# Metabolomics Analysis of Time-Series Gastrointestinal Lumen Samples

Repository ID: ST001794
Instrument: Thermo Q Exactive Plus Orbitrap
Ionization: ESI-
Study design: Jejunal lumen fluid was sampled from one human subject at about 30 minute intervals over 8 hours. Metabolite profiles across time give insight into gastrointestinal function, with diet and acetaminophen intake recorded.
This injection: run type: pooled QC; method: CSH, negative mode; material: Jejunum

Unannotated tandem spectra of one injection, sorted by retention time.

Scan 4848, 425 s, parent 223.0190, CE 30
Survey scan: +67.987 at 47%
masses = { 141.0154, 99.0048 };
heights = { 100, 5 };

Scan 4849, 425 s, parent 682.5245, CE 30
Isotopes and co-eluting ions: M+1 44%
masses = { 554.1895, 480.7023, 231.8727, 214.3087, 163.2831, 147.4554, 145.2998, 89.4006, 89.1953, 82.3017 };
heights = { 100, 78, 80, 77, 89, 85, 81, 79, 89, 78 };

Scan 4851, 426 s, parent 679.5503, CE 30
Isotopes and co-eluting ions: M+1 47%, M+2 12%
masses = { 513.0668, 427.9283, 388.8461, 343.3088, 304.1977, 238.9155, 200.1344, 85.0346 };
heights = { 67, 71, 59, 68, 100, 69, 61, 62 };

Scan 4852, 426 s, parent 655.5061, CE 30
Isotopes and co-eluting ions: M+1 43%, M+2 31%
masses = { 596.6409, 551.0530, 463.2710, 387.9033, 210.1106, 70.9475 };
heights = { 61, 68, 100, 70, 68, 55 };

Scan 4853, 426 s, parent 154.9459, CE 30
masses = { 154.9459, 94.9794, 83.8923, 72.9914 };
heights = { 100, 1, 1, 6 };

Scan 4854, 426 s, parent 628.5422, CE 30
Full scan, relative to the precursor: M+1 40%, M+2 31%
masses = { 242.8985, 234.1466, 220.6662, 179.3037, 152.4620, 133.6991, 106.7572, 86.1758, 81.2079, 80.7238, 77.3528 };
heights = { 100, 90, 77, 84, 81, 93, 85, 77, 78, 81, 78 };

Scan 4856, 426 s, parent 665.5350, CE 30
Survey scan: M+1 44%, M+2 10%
masses = { 572.9688, 331.7836, 202.7476, 137.1719, 129.4407, 96.3307, 72.8447, 71.5150 };
heights = { 96, 85, 100, 75, 82, 95, 82, 76 };

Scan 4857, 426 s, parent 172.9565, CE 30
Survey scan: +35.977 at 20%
masses = { 172.9565, 154.9458 };
heights = { 20, 100 };

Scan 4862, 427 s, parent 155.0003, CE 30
masses = { 72.9914 };
heights = { 100 };

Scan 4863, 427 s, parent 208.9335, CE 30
masses = { 191.0553, 154.9466, 141.0155, 126.9995 };
heights = { 13, 16, 15, 100 };

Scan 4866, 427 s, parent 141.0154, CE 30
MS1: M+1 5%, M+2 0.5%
masses = { 93.0300, 81.2836 };
heights = { 100, 96 };

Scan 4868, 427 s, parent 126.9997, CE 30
masses = { 107.0180, 77.9311, 76.7307 };
heights = { 84, 100, 91 };

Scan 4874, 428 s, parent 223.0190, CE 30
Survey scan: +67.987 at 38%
masses = { 141.0154 };
heights = { 100 };

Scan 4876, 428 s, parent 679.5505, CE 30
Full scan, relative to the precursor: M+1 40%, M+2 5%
masses = { 619.5796, 461.8658, 175.9306, 79.9960 };
heights = { 100, 67, 65, 58 };

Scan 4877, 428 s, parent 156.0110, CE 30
masses = { 156.0110, 92.0490, 79.9796, 78.9718 };
heights = { 100, 43, 4, 3 };

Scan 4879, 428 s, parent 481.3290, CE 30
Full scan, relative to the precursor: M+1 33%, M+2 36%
masses = { 472.9545, 404.3372, 391.2318, 234.0308, 202.9415, 185.0874, 167.8868, 95.1151 };
heights = { 59, 59, 100, 69, 86, 57, 56, 54 };

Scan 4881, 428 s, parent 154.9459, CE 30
masses = { 154.9459, 93.9417, 72.9915, 72.9862 };
heights = { 100, 1, 5, 1 };

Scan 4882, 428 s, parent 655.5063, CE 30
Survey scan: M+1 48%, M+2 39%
masses = { 444.1193, 435.1321, 202.2079, 111.1116, 99.8924 };
heights = { 88, 80, 91, 90, 100 };

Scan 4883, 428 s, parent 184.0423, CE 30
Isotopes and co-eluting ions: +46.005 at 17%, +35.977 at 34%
masses = { 184.0421, 182.0266, 166.0312, 94.9789, 76.9685 };
heights = { 100, 2, 14, 3, 7 };

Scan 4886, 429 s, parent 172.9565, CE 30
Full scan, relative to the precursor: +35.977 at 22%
masses = { 172.9565, 154.9458 };
heights = { 20, 100 };

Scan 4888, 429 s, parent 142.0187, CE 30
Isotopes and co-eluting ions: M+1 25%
masses = { 132.5513, 85.8834, 84.0844, 73.3946 };
heights = { 100, 94, 91, 72 };

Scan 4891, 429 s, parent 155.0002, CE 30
masses = { 108.8011, 92.3395, 72.9914 };
heights = { 22, 25, 100 };

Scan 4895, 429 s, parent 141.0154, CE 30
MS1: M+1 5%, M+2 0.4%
masses = { 88.7137, 81.5208 };
heights = { 100, 98 };

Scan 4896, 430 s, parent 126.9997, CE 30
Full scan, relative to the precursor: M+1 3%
masses = { 104.4133, 88.1902, 82.4812 };
heights = { 100, 73, 91 };

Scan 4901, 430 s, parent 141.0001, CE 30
masses = { 134.8449, 131.1027, 128.0500, 121.0652, 115.8536, 107.9228, 95.0727, 83.0158, 78.9139, 78.1074, 78.1022, 78.0046, 76.9789, 73.0722 };
heights = { 100, 96, 95, 87, 72, 84, 82, 83, 71, 82, 84, 82, 78, 88 };

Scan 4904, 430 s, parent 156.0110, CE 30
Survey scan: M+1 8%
masses = { 156.0109, 92.0490, 79.9795, 78.9717 };
heights = { 100, 45, 4, 2 };

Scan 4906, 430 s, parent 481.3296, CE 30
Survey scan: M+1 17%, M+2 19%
masses = { 458.1053, 391.2339, 383.6318, 101.5621, 78.3687, 70.0259 };
heights = { 74, 100, 75, 89, 75, 79 };

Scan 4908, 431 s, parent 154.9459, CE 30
masses = { 154.9458, 115.0633, 72.9915 };
heights = { 100, 1, 7 };

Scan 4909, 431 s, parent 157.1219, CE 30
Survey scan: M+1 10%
masses = { 157.1219, 113.9246, 113.0961, 98.9375, 93.0525, 75.0074 };
heights = { 100, 81, 9, 27, 6, 14 };

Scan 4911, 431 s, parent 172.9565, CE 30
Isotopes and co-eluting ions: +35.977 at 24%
masses = { 172.9565, 154.9458 };
heights = { 20, 100 };

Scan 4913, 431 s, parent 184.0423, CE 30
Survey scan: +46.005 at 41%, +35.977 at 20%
masses = { 184.0421, 166.0314, 160.8514, 94.9793, 76.9685 };
heights = { 100, 12, 1, 2, 7 };

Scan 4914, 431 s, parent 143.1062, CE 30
masses = { 143.1063, 120.7373, 101.5160, 90.8304 };
heights = { 100, 23, 20, 19 };

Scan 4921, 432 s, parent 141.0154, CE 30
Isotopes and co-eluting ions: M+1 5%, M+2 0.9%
masses = { 136.8390, 103.3750, 83.5061 };
heights = { 100, 78, 69 };

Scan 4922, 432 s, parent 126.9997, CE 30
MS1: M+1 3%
masses = { 103.9776, 89.9926, 83.8665 };
heights = { 100, 92, 89 };

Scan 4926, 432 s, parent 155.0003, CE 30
masses = { 137.0043, 72.9915 };
heights = { 15, 100 };

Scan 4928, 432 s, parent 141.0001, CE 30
masses = { 97.6788, 93.1737, 90.7916, 72.7441 };
heights = { 99, 100, 100, 91 };

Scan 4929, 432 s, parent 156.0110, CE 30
masses = { 156.0110, 92.0490, 78.9719 };
heights = { 100, 49, 3 };

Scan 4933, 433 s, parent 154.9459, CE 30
masses = { 154.9459, 96.8451, 72.9914 };
heights = { 100, 1, 5 };

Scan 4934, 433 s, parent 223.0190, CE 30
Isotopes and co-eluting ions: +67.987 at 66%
masses = { 141.0154 };
heights = { 100 };

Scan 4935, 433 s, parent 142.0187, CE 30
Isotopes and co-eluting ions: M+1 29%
masses = { 129.0932, 114.9553, 110.0243, 107.9145, 105.9729, 104.0726, 104.0647, 97.8828, 90.9386, 86.0922, 80.0560 };
heights = { 86, 79, 84, 100, 84, 90, 96, 83, 90, 85, 74 };

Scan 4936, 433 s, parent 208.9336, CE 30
masses = { 202.9297, 172.9568, 154.9457, 141.0154, 126.9995 };
heights = { 12, 15, 12, 16, 100 };

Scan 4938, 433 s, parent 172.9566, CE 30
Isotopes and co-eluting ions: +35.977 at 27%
masses = { 172.9565, 154.9459 };
heights = { 19, 100 };

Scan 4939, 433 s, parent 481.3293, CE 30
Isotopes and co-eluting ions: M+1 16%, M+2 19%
masses = { 418.0766, 391.2388, 201.0954, 85.1137, 70.9045 };
heights = { 65, 91, 100, 57, 56 };

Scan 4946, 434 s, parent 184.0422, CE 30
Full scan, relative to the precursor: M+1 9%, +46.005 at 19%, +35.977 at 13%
masses = { 184.0421, 182.0261, 166.0316, 76.9684 };
heights = { 100, 2, 10, 3 };

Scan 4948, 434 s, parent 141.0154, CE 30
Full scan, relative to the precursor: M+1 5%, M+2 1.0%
masses = { 107.2086, 83.3378, 78.0228, 76.6796, 71.8650 };
heights = { 100, 79, 77, 95, 82 };

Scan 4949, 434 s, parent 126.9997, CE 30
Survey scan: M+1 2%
masses = { 85.1696, 70.7701 };
heights = { 100, 95 };

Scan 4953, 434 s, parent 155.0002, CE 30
masses = { 72.9913 };
heights = { 100 };

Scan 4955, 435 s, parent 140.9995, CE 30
masses = { 141.0030, 131.0964, 130.0654, 128.8278, 126.1522, 120.8391, 113.0141, 96.0990, 90.0698, 89.9438, 83.9694, 81.1168 };
heights = { 75, 100, 68, 83, 75, 94, 97, 85, 88, 89, 74, 86 };

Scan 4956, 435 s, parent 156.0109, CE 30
masses = { 156.0110, 92.0490, 78.9719 };
heights = { 100, 51, 2 };

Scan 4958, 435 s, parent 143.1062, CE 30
masses = { 143.1058, 88.4763 };
heights = { 100, 30 };

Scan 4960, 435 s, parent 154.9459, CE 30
masses = { 154.9458, 114.0681, 105.8458, 72.9915 };
heights = { 100, 1, 1, 6 };

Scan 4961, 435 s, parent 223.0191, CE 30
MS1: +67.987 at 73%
masses = { 141.0154 };
heights = { 100 };

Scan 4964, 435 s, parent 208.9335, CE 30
masses = { 201.0849, 141.0156, 126.9997, 76.9688 };
heights = { 20, 28, 100, 17 };

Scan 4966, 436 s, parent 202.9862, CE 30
masses = { 202.9863, 191.1612, 174.9912, 160.9753 };
heights = { 34, 5, 100, 43 };

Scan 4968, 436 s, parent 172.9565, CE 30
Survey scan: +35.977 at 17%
masses = { 172.9565, 154.9458 };
heights = { 20, 100 };

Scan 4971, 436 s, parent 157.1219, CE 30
masses = { 157.1218, 114.9321, 113.9246, 113.0955, 98.9377, 96.9747, 93.0523, 89.0228, 75.0072 };
heights = { 100, 3, 66, 3, 19, 5, 4, 3, 12 };

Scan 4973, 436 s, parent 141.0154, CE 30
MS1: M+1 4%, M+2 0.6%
masses = { 137.7397, 133.8257 };
heights = { 97, 100 };

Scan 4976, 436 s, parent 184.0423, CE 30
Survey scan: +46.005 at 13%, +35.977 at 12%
masses = { 184.0422, 166.0311, 94.9790, 76.9687 };
heights = { 100, 12, 6, 3 };

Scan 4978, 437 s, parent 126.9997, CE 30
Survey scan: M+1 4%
masses = { 123.9597, 118.5010, 101.5204, 92.7759 };
heights = { 88, 100, 81, 98 };

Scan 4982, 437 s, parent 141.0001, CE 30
masses = { 84.5466 };
heights = { 100 };
